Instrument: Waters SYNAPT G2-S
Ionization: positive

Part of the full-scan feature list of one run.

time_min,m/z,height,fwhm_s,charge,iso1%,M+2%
8.37,296.1872,7.6e3,34,-,-,-
8.37,793.5086,6.6e3,26,-,-,-
8.45,629.3936,4.1e5,14,2,62,-
8.45,512.3211,3.1e5,27,-,-,-
8.45,651.4061,2.9e5,23,2,67,-
8.45,568.3358,1.5e5,14,1,38,-
8.45,768.4799,1.1e5,14,2,78,-
8.45,626.9153,1.0e5,14,-,-,-
8.45,648.9283,7.2e4,27,2,74,-
8.45,519.9825,6.2e4,23,-,-,-
8.45,790.4916,6.2e4,23,2,80,-
8.45,618.4025,5.6e4,14,-,-,-
8.45,505.6417,4.8e4,23,-,-,-
8.45,534.6574,4.5e4,18,3,90,-
8.45,598.0302,4.0e4,27,3,98,-
8.45,766.0017,3.4e4,18,-,-,-
8.45,735.4737,3.1e4,27,-,-,-
8.45,612.7052,2.9e4,30,3,112,-
8.45,827.5075,2.5e4,30,1,49,62
8.45,638.3826,2.4e4,18,1,58,-
8.45,757.4856,2.2e4,39,-,-,-
8.45,788.0133,2.1e4,27,-,-,-
8.45,627.3804,2.1e4,43,3,93,-
8.45,653.4052,2.0e4,48,1,54,-
8.45,798.4831,1.6e4,43,-,-,-
8.45,779.4997,1.5e4,27,-,-,-
8.45,763.4993,1.1e4,43,-,-,-
8.45,303.1956,1.1e4,52,-,-,-
8.45,208.1362,8.5e3,43,-,-,-
8.51,585.3681,4.3e5,13,2,59,-
8.51,607.3805,3.8e5,27,2,58,-
8.51,702.4404,2.6e5,13,2,70,-
8.51,724.4535,2.2e5,22,2,70,-
8.51,468.2954,1.6e5,13,-,-,-
8.51,746.4656,1.4e5,23,2,74,-
8.51,184.0728,1.2e5,25,-,-,-
8.51,604.9024,8.5e4,27,-,-,-
8.51,582.8896,8.3e4,27,2,64,-
8.51,699.9617,7.5e4,13,2,77,-
8.51,721.9748,6.7e4,13,2,79,-
